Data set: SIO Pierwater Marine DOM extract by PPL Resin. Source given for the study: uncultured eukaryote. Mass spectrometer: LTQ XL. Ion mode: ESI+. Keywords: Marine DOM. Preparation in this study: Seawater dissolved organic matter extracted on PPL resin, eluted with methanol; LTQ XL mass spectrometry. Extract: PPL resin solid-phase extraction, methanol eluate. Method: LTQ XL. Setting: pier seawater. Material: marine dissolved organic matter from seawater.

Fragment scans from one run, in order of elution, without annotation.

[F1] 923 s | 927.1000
m/z|Abund
894.514|1.00
895.559|0.69
908.495|0.54
909.557|0.53
882.488|0.29
883.533|0.26
866.610|0.18
890.684|0.16
853.541|0.15
798.544|0.14
867.396|0.12
891.652|0.11
852.524|0.11
865.493|0.10
876.500|0.10
781.096|0.08
864.532|0.08
850.624|0.08
799.673|0.07
898.578|0.07
839.452|0.06
896.738|0.06
851.737|0.06
838.660|0.06
868.335|0.06
779.961|0.06
794.620|0.06
764.795|0.05
862.144|0.05
709.528|0.05
783.689|0.05
824.460|0.05
811.700|0.05
822.599|0.05
753.473|0.05
837.802|0.04

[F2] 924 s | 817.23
m/z|Abund
785.454|1.00
784.502|0.70
799.512|0.62
798.509|0.50
773.426|0.29
781.564|0.19
757.616|0.18
689.453|0.18
772.465|0.16
743.553|0.14
755.563|0.12
780.575|0.10
767.468|0.09
756.602|0.09
766.471|0.09
729.560|0.08
787.579|0.08
786.512|0.08
779.491|0.07
687.464|0.07
753.554|0.07
741.471|0.07
742.536|0.07
673.482|0.06
713.472|0.06
727.412|0.06
688.500|0.06
683.451|0.06
740.491|0.06
800.574|0.06
783.793|0.05
685.475|0.05
752.500|0.05
715.425|0.05
645.489|0.05
754.550|0.05

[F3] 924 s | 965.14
m/z|Abund
932.511|1.00
933.530|0.81
946.622|0.62
947.556|0.62
817.286|0.53
687.276|0.31
920.576|0.28
557.319|0.23
921.567|0.22
561.306|0.20
691.371|0.20
821.362|0.18
891.672|0.18
836.586|0.17
837.526|0.16
890.628|0.15
928.651|0.13
903.649|0.10
905.565|0.10
929.565|0.09
934.730|0.08
819.559|0.08
914.529|0.08
833.613|0.08
904.604|0.08
937.717|0.07
888.680|0.07
902.631|0.07
832.613|0.07
822.540|0.07
413.240|0.07
431.312|0.06
543.410|0.06
919.517|0.06
847.464|0.05
804.490|0.05

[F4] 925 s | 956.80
m/z|Abund
924.496|1.00
938.514|0.69
925.604|0.46
939.689|0.35
912.492|0.27
913.622|0.18
920.696|0.17
896.482|0.14
897.560|0.14
894.448|0.14
906.575|0.13
882.674|0.11
880.665|0.11
828.542|0.10
868.594|0.09
892.488|0.09
854.598|0.07
895.506|0.07
883.649|0.07
927.782|0.07
838.639|0.07
926.727|0.06
928.607|0.06
825.500|0.06
824.484|0.06
796.430|0.06
869.541|0.05
911.695|0.05
919.979|0.05
918.545|0.05
921.519|0.05
714.388|0.05
885.269|0.05
679.461|0.05
830.201|0.05
810.563|0.05

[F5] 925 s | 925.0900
m/z|Abund
892.519|1.00
893.509|0.62
906.539|0.50
907.533|0.40
880.593|0.26
881.563|0.21
796.568|0.16
864.468|0.15
865.464|0.15
797.573|0.15
851.494|0.14
889.527|0.11
888.546|0.11
863.557|0.11
862.535|0.11
850.545|0.09
874.509|0.08
875.583|0.08
837.560|0.08
849.563|0.07
895.601|0.07
860.558|0.07
894.609|0.07
836.556|0.07
821.501|0.06
765.296|0.06
879.727|0.05
852.731|0.05
830.896|0.05
793.531|0.05
844.498|0.04
792.266|0.04
778.763|0.04
823.619|0.04
822.523|0.04

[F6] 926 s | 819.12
m/z|Abund
787.440|1.00
786.440|0.88
800.426|0.67
801.460|0.61
775.495|0.29
774.469|0.19
783.489|0.18
691.459|0.17
745.475|0.17
782.558|0.15
757.497|0.14
759.540|0.14
758.511|0.13
690.545|0.11
789.561|0.10
742.996|0.09
744.422|0.08
768.524|0.07
701.512|0.07
687.505|0.07
731.565|0.07
755.566|0.07
756.477|0.06
773.524|0.06
754.478|0.06
730.650|0.06
675.596|0.05
703.548|0.05
673.530|0.05
659.526|0.05
791.569|0.05
689.536|0.05
715.492|0.05
788.498|0.05
769.431|0.04
714.703|0.04

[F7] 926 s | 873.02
m/z|Abund
840.494|1.00
841.537|0.99
854.546|0.79
855.486|0.65
829.433|0.30
828.432|0.26
837.642|0.22
745.583|0.21
813.540|0.20
836.669|0.20
811.625|0.14
744.485|0.13
812.551|0.13
810.647|0.12
799.650|0.10
809.545|0.09
798.490|0.09
843.740|0.08
785.540|0.07
856.595|0.07
796.508|0.07
827.448|0.07
822.401|0.06
771.579|0.06
835.618|0.06
682.391|0.06
808.519|0.06
767.347|0.06
823.361|0.06
755.578|0.05
797.602|0.05
741.504|0.05
713.598|0.05
726.449|0.05
784.550|0.05
753.521|0.05

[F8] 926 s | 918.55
m/z|Abund
886.524|1.00
900.594|0.66
885.462|0.37
874.546|0.32
887.581|0.27
899.802|0.23
844.567|0.19
858.464|0.18
790.664|0.18
882.581|0.16
901.624|0.15
856.571|0.13
857.475|0.10
830.532|0.10
868.479|0.09
859.448|0.09
790.060|0.09
845.567|0.09
842.631|0.09
773.752|0.08
875.603|0.07
828.506|0.07
890.451|0.07
891.504|0.06
829.549|0.06
880.427|0.06
888.610|0.06
636.424|0.06
881.708|0.06
826.462|0.06
855.654|0.06
743.832|0.05
854.432|0.05
889.723|0.05
836.546|0.05
687.424|0.05

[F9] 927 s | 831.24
m/z|Abund
799.476|1.00
798.529|0.84
812.459|0.61
813.455|0.59
787.408|0.33
771.527|0.26
786.414|0.18
703.570|0.15
757.471|0.15
769.494|0.14
770.484|0.13
795.617|0.12
801.655|0.11
794.712|0.11
768.555|0.09
800.575|0.09
729.614|0.08
741.020|0.08
702.559|0.08
767.475|0.07
803.546|0.07
756.348|0.07
685.601|0.07
793.628|0.07
743.499|0.06
641.555|0.06
687.396|0.06
699.463|0.06
755.429|0.06
727.646|0.06
766.449|0.05
780.587|0.05
814.626|0.05
742.354|0.05
627.462|0.05
599.484|0.05

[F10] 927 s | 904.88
m/z|Abund
872.512|1.00
886.557|0.54
873.503|0.44
887.487|0.34
860.491|0.23
861.528|0.20
844.498|0.17
868.545|0.15
845.540|0.13
842.615|0.11
830.617|0.11
869.622|0.10
776.651|0.09
831.672|0.09
843.525|0.08
828.168|0.08
773.682|0.07
854.313|0.07
829.290|0.07
816.508|0.06
817.577|0.06
777.731|0.06
874.685|0.06
743.571|0.06
801.506|0.05
759.411|0.05
875.710|0.05
802.427|0.05
877.684|0.05
787.585|0.04
774.649|0.04
760.395|0.04
786.697|0.04
800.559|0.04

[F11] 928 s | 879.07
m/z|Abund
846.463|1.00
847.503|0.91
860.482|0.71
861.538|0.68
835.565|0.32
834.508|0.29
751.516|0.23
843.495|0.21
842.457|0.19
805.517|0.18
828.427|0.16
816.484|0.15
819.613|0.15
817.460|0.14
818.414|0.13
804.495|0.12
750.539|0.10
803.527|0.10
791.529|0.08
733.626|0.07
862.523|0.06
829.396|0.06
790.431|0.06
848.583|0.06
735.550|0.06
719.534|0.06
749.439|0.06
849.611|0.06
702.329|0.05
793.449|0.05
845.237|0.05
841.526|0.05
705.510|0.05
579.766|0.05
691.659|0.05
789.341|0.05

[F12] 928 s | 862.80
m/z|Abund
830.519|1.00
844.490|0.79
831.633|0.60
845.457|0.47
818.589|0.25
819.508|0.24
826.465|0.21
803.445|0.19
789.545|0.17
801.876|0.11
800.486|0.11
734.576|0.11
788.624|0.10
802.546|0.10
787.920|0.10
827.490|0.08
747.542|0.07
812.561|0.07
786.729|0.07
774.504|0.07
717.821|0.07
731.391|0.06
835.606|0.06
832.588|0.06
775.545|0.06
817.592|0.05
701.523|0.05
756.612|0.05
833.659|0.05
744.417|0.05
798.474|0.05
772.417|0.05
813.458|0.05
735.516|0.05
758.608|0.05
700.402|0.05
